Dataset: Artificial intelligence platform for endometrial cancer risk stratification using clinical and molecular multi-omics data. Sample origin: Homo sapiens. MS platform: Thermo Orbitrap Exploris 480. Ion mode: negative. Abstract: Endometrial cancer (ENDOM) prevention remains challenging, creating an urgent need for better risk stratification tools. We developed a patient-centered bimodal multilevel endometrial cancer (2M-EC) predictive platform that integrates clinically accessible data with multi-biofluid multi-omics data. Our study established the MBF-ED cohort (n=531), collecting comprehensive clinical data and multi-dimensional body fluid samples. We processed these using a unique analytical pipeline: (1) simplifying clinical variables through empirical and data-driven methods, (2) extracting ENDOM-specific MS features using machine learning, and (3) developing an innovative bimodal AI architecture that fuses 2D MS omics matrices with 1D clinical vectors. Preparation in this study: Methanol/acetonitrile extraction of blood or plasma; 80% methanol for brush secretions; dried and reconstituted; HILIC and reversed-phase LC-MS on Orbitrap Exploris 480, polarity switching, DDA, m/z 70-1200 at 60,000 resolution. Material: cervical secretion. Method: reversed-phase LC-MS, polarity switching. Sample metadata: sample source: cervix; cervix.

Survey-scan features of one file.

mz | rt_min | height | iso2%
239.078 | 5.88 | 4.1e5 | -
143.021 | 5.88 | 2.3e5 | -
223.095 | 5.89 | 9.7e5 | -
241.051 | 5.89 | 5.8e5 | -
365.197 | 5.89 | 3.3e5 | -
139.113 | 5.89 | 2.6e5 | -
149.061 | 5.90 | 3.1e5 | -
483.317 | 5.90 | 2.7e5 | -
269.139 | 5.92 | 6.1e5 | -
909.993 | 5.92 | 2.4e5 | -
165.979 | 5.92 | 2.4e5 | -
433.237 | 5.92 | 2.4e5 | -
73.029 | 5.93 | 6.7e5 | -
314.197 | 5.93 | 3.2e5 | -
333.111 | 5.93 | 3.0e5 | -
819.413 | 5.93 | 2.7e5 | -
351.217 | 5.94 | 6.7e5 | -
241.054 | 5.96 | 6.1e5 | -
209.118 | 5.96 | 2.8e5 | -
165.128 | 5.96 | 2.2e5 | -
383.153 | 5.97 | 1.1e6 | -
437.150 | 5.97 | 7.1e5 | 35
112.986 | 5.97 | 3.9e5 | -
541.265 | 5.97 | 2.8e5 | -
187.134 | 5.98 | 7.7e5 | -
135.045 | 5.98 | 5.7e5 | -
313.129 | 5.98 | 2.8e5 | -
169.123 | 5.98 | 2.5e5 | -
188.951 | 5.98 | 2.4e5 | -
435.253 | 5.99 | 5.1e5 | -
250.142 | 6.00 | 4.3e5 | -
633.317 | 6.00 | 3.4e5 | -
359.150 | 6.00 | 2.7e5 | -
299.026 | 6.01 | 7.6e5 | -
464.175 | 6.01 | 3.9e5 | -
165.056 | 6.01 | 3.0e5 | -
615.306 | 6.03 | 1.9e6 | 10
637.288 | 6.03 | 4.7e5 | -
388.270 | 6.04 | 1.9e6 | -
101.061 | 6.04 | 7.7e5 | -
